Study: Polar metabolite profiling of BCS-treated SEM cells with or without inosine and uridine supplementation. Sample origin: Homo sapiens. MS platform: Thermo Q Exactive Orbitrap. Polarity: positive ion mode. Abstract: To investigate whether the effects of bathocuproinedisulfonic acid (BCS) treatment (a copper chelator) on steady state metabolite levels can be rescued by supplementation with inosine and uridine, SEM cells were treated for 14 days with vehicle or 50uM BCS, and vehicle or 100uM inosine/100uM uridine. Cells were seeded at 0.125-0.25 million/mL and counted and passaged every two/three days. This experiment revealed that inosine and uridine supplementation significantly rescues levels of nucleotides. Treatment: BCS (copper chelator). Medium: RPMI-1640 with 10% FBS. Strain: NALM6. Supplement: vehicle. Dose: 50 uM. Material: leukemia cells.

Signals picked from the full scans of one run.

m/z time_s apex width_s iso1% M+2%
174.085 383 4.2e6 16 - -
132.102 383 3.0e6 33 - -
382.134 383 2.8e6 22 17 -
454.177 383 2.1e6 14 15 -
128.071 383 1.9e6 21 - -
362.085 383 1.8e6 13 14 -
261.060 383 1.7e6 25 13 46
165.055 384 7.2e6 16 9 -
444.149 384 3.6e6 13 23 5
123.044 384 2.3e6 15 11 -
197.044 384 1.3e6 20 13 -
227.055 384 1.3e6 21 12 -
130.068 384 1.3e6 16 - -
279.071 384 1.2e6 23 13 -
162.112 385 1.0e7 22 9 -
208.045 385 4.2e6 20 7 -
144.029 385 1.6e6 21 - -
189.087 385 1.2e6 22 - -
118.086 387 1.1e7 75 - -
225.072 387 6.3e6 18 6 -
190.035 387 5.5e6 20 8 -
230.027 390 3.9e6 24 8 -
307.065 391 3.4e6 20 11 -
249.108 393 1.8e6 15 12 -
175.108 396 3.9e6 20 7 -
166.053 403 4.1e6 15 6 6
120.065 407 7.2e6 5 - -
204.087 407 1.5e6 20 - -
172.067 407 1.4e6 21 - -
269.039 411 1.6e6 15 8 -
120.065 412 7.9e6 5 - -
247.057 412 6.7e6 16 7 -
252.107 413 1.5e6 47 - -
203.066 414 2.6e6 27 7 -
319.005 415 7.9e6 15 11 9
323.012 415 7.3e6 15 7 9
294.081 415 1.1e6 55 13 -
306.129 417 1.7e7 21 13 2
120.065 417 9.2e6 5 - -
250.092 417 2.9e6 32 - -
232.081 417 1.2e6 47 - -
122.081 418 2.3e7 12 5 -
102.055 418 6.5e6 65 - -
104.071 418 2.8e6 27 - -
192.050 420 4.3e7 24 7 1
247.140 424 1.8e6 23 10 -
257.076 425 1.3e6 27 - -
205.068 426 5.8e6 20 6 -
390.114 432 5.4e6 17 15 -
132.065 432 4.0e6 15 - -
344.108 435 5.9e6 14 14 3
122.084 435 2.3e6 22 - -
232.043 435 1.6e6 28 8 -
343.161 435 1.5e6 35 18 -
165.087 435 1.2e6 22 - -
104.107 437 2.1e7 23 - -
130.159 439 3.0e6 43 11 -
219.097 441 1.9e6 22 - -
120.065 442 6.7e6 10 - -
133.069 442 4.0e6 6 - -
100.112 443 1.2e6 64 - -
132.076 445 3.2e8 6 - -
133.074 447 3.8e6 6 - -
130.159 447 3.1e6 29 - -
441.162 449 1.9e7 15 20 3
133.069 449 7.9e6 7 - -
280.091 449 3.6e6 18 - -
129.066 449 1.3e6 5 - -
274.091 450 1.3e6 17 - -
132.061 450 1.2e6 9 - -
116.071 451 1.3e7 13 - -
412.116 451 7.5e6 13 11 -
122.096 451 1.9e6 94 14 -
284.106 451 1.8e6 22 - -
90.055 452 6.7e6 7 - -
133.074 452 6.4e6 3 - -
258.091 452 2.3e6 21 - -
310.112 452 2.2e6 17 - -
132.116 453 3.4e6 6 - -
132.035 453 2.3e6 5 - -
257.997 453 2.0e6 11 - -
389.179 453 1.9e6 13 - -
411.120 453 1.8e6 13 - -
104.107 455 2.9e7 18 6 -
125.000 455 4.5e6 22 - -
666.131 455 4.1e6 14 29 -
132.061 455 1.7e6 21 - -
98.984 455 1.5e6 8 - -
133.080 456 3.6e7 21 1 -
90.055 456 1.3e7 3 - -
102.055 456 5.2e6 11 - -
258.109 457 8.5e8 22 9 1
132.076 457 7.9e8 18 0 -
132.066 457 2.4e8 22 6 1
133.074 457 8.9e6 14 6 -
184.073 457 4.2e6 21 - -
114.055 457 2.2e6 21 - -
442.127 457 1.7e6 16 15 -
259.107 458 3.1e6 22 - -
362.083 458 2.7e6 19 - -
114.066 458 2.2e6 17 - -
247.092 458 1.4e6 6 - -
86.096 458 1.4e6 18 - -
132.080 459 4.3e6 23 - -
132.118 459 2.8e6 14 - -
499.056 459 2.7e6 15 - -
122.081 459 2.4e6 22 - -
448.050 459 2.3e6 16 - -
258.223 459 2.0e6 15 - -
719.056 459 1.9e6 15 - -
165.087 459 1.7e6 6 - -
102.055 460 8.1e6 5 - -
233.077 460 3.5e6 13 11 -
497.059 460 1.9e6 16 - -
86.060 462 6.7e6 22 - -
130.050 462 6.6e6 8 - -
190.034 462 1.2e6 18 - -
120.065 463 3.7e7 14 5 -
713.065 463 9.7e6 17 8 76
125.076 463 7.9e6 16 - -
711.068 463 7.4e6 17 10 -
133.074 463 6.5e6 8 - -
129.066 463 6.2e6 18 - -
717.059 463 4.7e6 16 9 -
338.049 463 4.3e6 17 - -
709.071 463 3.9e6 17 9 -
74.060 463 2.5e6 19 - -
355.067 463 2.1e6 18 - -
501.053 463 2.0e6 15 - -
261.060 463 1.5e6 11 - -
432.143 463 1.5e6 11 16 -
391.052 463 1.4e6 15 - -
285.046 463 1.4e6 15 - -
179.040 463 1.4e6 16 - -
107.065 463 1.3e6 14 - -
174.040 464 1.2e7 14 7 -
102.055 464 8.3e6 11 - -
147.076 464 6.6e6 11 - -
256.104 464 4.3e6 16 - -
446.053 464 3.7e6 16 - -
210.061 464 2.7e6 11 - -
336.052 464 2.5e6 16 - -
189.037 464 2.3e6 8 - -
177.043 464 1.8e6 15 - -
342.044 464 1.7e6 15 - -
314.107 464 1.4e6 11 - -
177.039 464 1.4e6 9 - -
442.059 464 1.3e6 14 - -
393.049 464 1.3e6 16 - -
393.102 464 1.2e6 14 - -
149.044 464 1.1e6 7 - -
203.066 465 1.1e7 11 8 -
338.341 465 3.7e6 16 25 -
340.046 465 3.6e6 16 - -
336.088 465 3.5e6 29 - -
444.056 465 3.2e6 15 - -
410.073 465 2.0e6 22 16 -
185.056 465 1.8e6 14 - -
132.086 465 1.8e6 8 - -
258.216 465 1.6e6 29 - -
156.029 465 1.1e6 13 - -
212.095 466 1.7e7 18 8 5
232.042 466 2.1e6 15 - -
209.077 466 1.7e6 18 - -
90.055 467 2.6e7 15 4 -
333.086 467 2.1e7 21 13 2
348.070 467 1.7e7 13 11 2
94.062 467 3.5e6 15 - -
249.108 467 1.9e6 45 - -
136.061 467 1.8e6 25 - -
251.124 467 1.7e6 18 - -
319.063 467 1.3e6 14 - -
170.058 468 1.8e7 14 4 1
378.150 468 2.0e6 14 20 -
329.145 470 4.4e6 18 18 -
110.027 470 3.3e6 5 - -
100.112 470 2.0e6 41 - -
281.097 470 1.3e6 14 - -
374.130 471 1.7e6 9 14 -
118.086 473 7.3e6 17 - -
141.999 473 1.3e6 21 - -
146.092 474 1.6e6 18 - -
84.044 475 8.2e6 6 - -
664.115 478 1.3e7 13 24 -
110.027 478 7.5e6 8 - -
332.561 478 3.4e6 9 27 -
437.092 478 1.4e6 15 22 -
130.043 478 1.3e6 22 - -
123.055 479 1.8e6 16 - -
169.058 480 1.6e6 8 - -
126.022 482 6.2e7 5 - -
348.139 483 1.6e6 17 - -
84.044 484 2.2e7 11 - -
101.071 484 7.1e6 7 - -
148.060 484 5.3e6 5 - -
148.073 484 3.4e6 20 - -
131.047 484 1.7e6 23 - -
130.050 486 4.4e8 14 6 1
147.076 486 3.8e8 22 6 1
171.076 486 1.2e7 20 9 -
90.055 486 6.5e6 6 - -
108.011 486 1.6e6 6 - -
127.021 486 1.3e6 15 - -
126.027 486 1.2e6 14 - -
110.027 487 1.2e7 9 3 4
101.071 487 6.6e6 21 5 -
127.025 487 4.2e6 13 - -
167.048 487 3.7e6 14 6 -
501.066 487 2.6e6 14 16 23
126.022 488 1.7e8 7 0 5
251.036 488 1.3e7 13 5 9
376.051 488 2.1e6 11 - -
148.004 488 1.8e6 24 - -
773.075 488 1.5e6 19 - -
110.027 489 1.2e7 16 3 -
130.044 489 3.0e6 19 - -
147.070 489 3.0e6 22 - -
130.011 489 2.0e6 10 - -
147.029 489 1.7e6 9 - -
130.056 489 1.2e6 17 - -
626.079 490 1.9e6 13 - -
130.054 491 2.1e6 23 - -
147.081 491 1.8e6 22 - -
130.090 491 1.5e6 13 - -
147.125 491 1.3e6 13 - -
666.131 493 1.6e6 16 - -
132.065 495 1.2e7 17 - -
368.081 495 5.0e6 5 12 -
102.055 495 3.6e6 17 - -
210.061 495 1.1e6 18 - -
131.053 496 1.8e7 19 - -
90.055 496 1.5e7 17 - -
118.086 496 3.2e6 16 - -
144.982 496 1.3e6 23 - -
333.086 497 2.1e7 21 - -
360.060 498 1.8e6 18 - -
537.042 498 1.4e6 21 28 16
276.071 498 1.3e6 15 - -
361.056 499 7.2e6 19 14 -
110.027 499 6.0e6 11 - -
233.076 499 5.9e6 17 - -
378.083 499 2.9e6 19 - -
191.066 499 1.6e6 16 - -
147.083 499 1.4e6 10 - -
383.038 501 3.3e6 13 23 -
334.089 501 2.3e6 22 - -
177.039 502 2.3e7 21 6 -
141.018 502 5.8e6 21 - -
263.087 502 4.6e6 10 12 -
129.018 502 3.3e6 17 9 -
199.021 502 2.9e6 13 - -
194.066 502 2.6e6 22 8 6
104.071 502 2.5e6 18 - -
95.013 502 2.1e6 18 - -
148.079 503 9.1e6 10 - -
87.055 503 6.2e6 11 4 -
74.023 503 1.2e6 7 - -
133.061 504 7.1e7 13 5 1
116.034 504 2.9e6 11 - -
252.107 504 1.4e6 13 - -
393.102 504 1.1e6 23 - -
156.042 505 4.0e6 17 - -
85.048 505 1.3e6 8 - -
148.011 506 1.3e6 7 - -
186.077 507 2.3e6 40 - -
184.080 507 1.2e6 8 - -
154.074 509 7.9e6 6 - -
171.076 509 7.0e6 23 - -
84.044 510 4.4e7 6 5 -
102.055 510 3.7e7 14 4 -
131.034 510 3.0e6 14 6 -
508.110 510 1.8e6 16 24 -
130.090 510 1.4e6 10 - -
130.011 510 1.4e6 11 - -
85.028 510 1.2e6 8 - -
148.060 511 6.3e8 8 6 1
131.053 511 1.7e7 11 - -
130.045 511 2.6e6 10 - -
206.055 511 2.1e6 11 - -
125.000 511 1.4e6 33 - -
184.073 512 2.8e8 37 6 -
84.044 512 4.3e7 9 5 -
367.139 512 2.9e6 9 14 -
136.064 512 2.8e6 13 - -
149.057 512 2.5e6 14 - -
339.107 512 1.2e6 9 - -
148.055 513 4.5e6 10 - -
106.050 514 7.8e6 3 - -
216.063 515 9.3e6 13 5 2
76.039 515 5.5e6 13 - -
148.107 515 1.3e6 9 - -
184.007 515 1.2e6 17 - -
399.144 517 5.7e6 16 - -
118.061 517 3.3e6 22 - -
106.050 520 1.3e7 11 3 -
162.076 520 4.4e6 8 - -
98.984 520 2.4e6 5 - -
110.057 520 1.8e6 14 - -
688.134 520 1.7e6 15 31 17
144.066 520 1.3e6 15 - -
88.039 520 1.2e6 17 - -
147.076 521 4.2e7 7 - -
184.082 521 1.6e6 16 - -
84.044 522 1.2e7 5 - -
306.075 523 4.1e6 16 12 4
176.103 523 3.7e6 15 6 -
159.076 523 3.6e6 15 - -
180.087 523 1.4e6 62 - -
505.069 525 1.3e8 16 21 8
508.073 525 1.9e7 16 18 8
527.052 525 1.8e6 21 - -
84.044 526 9.7e6 9 - -
263.087 527 6.9e6 17 11 -
139.055 528 1.7e6 18 - -
477.081 528 1.2e6 25 - -
173.021 529 3.9e7 15 3 1
134.045 529 2.0e6 20 - -
184.082 529 1.4e6 16 - -
98.984 530 1.2e7 15 - -
345.034 530 3.9e6 10 8 -
140.011 530 3.4e6 15 - -
410.073 530 1.4e6 29 18 -
195.003 532 3.3e6 18 - -
320.074 532 1.7e6 11 - -
130.159 533 2.3e6 11 - -
419.081 534 1.9e6 17 17 -
84.044 535 5.8e6 35 - -
250.092 536 3.3e6 16 9 -
489.114 536 2.5e6 13 17 5
166.071 537 8.5e6 6 - -
102.055 538 4.3e6 24 - -
245.113 541 1.9e6 16 11 -
124.087 542 6.5e6 5 7 -
262.050 542 2.4e6 40 7 -
315.058 542 2.0e6 13 12 -
428.036 543 6.9e6 18 11 -
118.086 544 5.9e6 32 - -
296.064 545 7.9e6 22 9 -
130.159 549 2.7e6 163 - -
166.071 552 4.3e7 20 6 1
137.046 556 5.9e6 7 - -
360.113 556 1.8e6 27 16 -
226.180 556 1.5e6 304 - -
191.066 556 1.3e6 22 9 -
231.097 557 3.9e6 15 11 -
293.097 558 2.0e7 17 12 2
277.139 558 3.6e6 13 12 -
349.054 559 1.1e7 15 10 2
137.046 559 6.5e6 9 5 -
365.068 559 3.0e6 23 - -
224.076 559 1.7e6 44 11 -
131.034 559 1.4e6 23 - -
490.073 559 1.4e6 12 15 -
228.071 559 1.2e6 15 - -
210.061 560 1.2e7 20 6 -
233.026 560 7.4e6 17 - -
174.040 560 3.6e6 28 - -
192.050 563 1.4e7 18 6 1
165.087 563 1.2e7 5 - -
402.087 563 9.5e6 5 - -
102.055 563 4.3e6 36 - -
278.086 563 4.3e6 5 12 -
142.026 563 4.0e6 18 - -
321.092 563 3.4e6 5 - -
384.076 563 3.4e6 6 - -
407.042 563 3.2e6 5 - -
120.065 563 3.1e6 31 - -
131.053 563 2.5e6 17 - -
322.076 563 2.5e6 5 - -
296.097 563 2.4e6 5 11 -
275.087 563 2.2e6 22 - -
319.076 563 2.2e6 5 - -
428.083 563 1.9e6 5 - -
232.081 563 1.5e6 16 - -
532.115 563 1.4e6 9 - -
340.087 563 1.3e6 5 - -
365.082 563 1.3e6 10 - -
260.076 563 1.3e6 5 - -
324.092 563 1.2e6 17 - -
329.145 564 1.9e6 48 - -
214.082 564 1.2e6 12 - -
112.039 564 1.2e6 71 - -
248.076 565 1.4e6 14 13 -
338.341 566 2.4e6 210 - -
321.092 567 1.8e6 5 - -
231.011 568 5.9e6 14 7 -
288.071 568 2.4e6 15 - -
263.123 570 8.6e6 15 12 2
314.074 570 2.7e6 14 11 -
226.056 570 1.3e6 14 - -
230.066 573 2.2e6 38 11 -
104.107 576 5.5e6 31 5 -
386.095 576 2.7e6 20 13 -
243.026 578 1.2e6 15 7 -
335.073 580 1.8e6 13 10 -
234.108 582 7.3e6 29 9 -
148.060 587 1.1e7 8 - -
147.076 587 5.3e6 15 - -
165.087 587 4.6e6 6 - -
321.092 587 2.6e6 5 - -
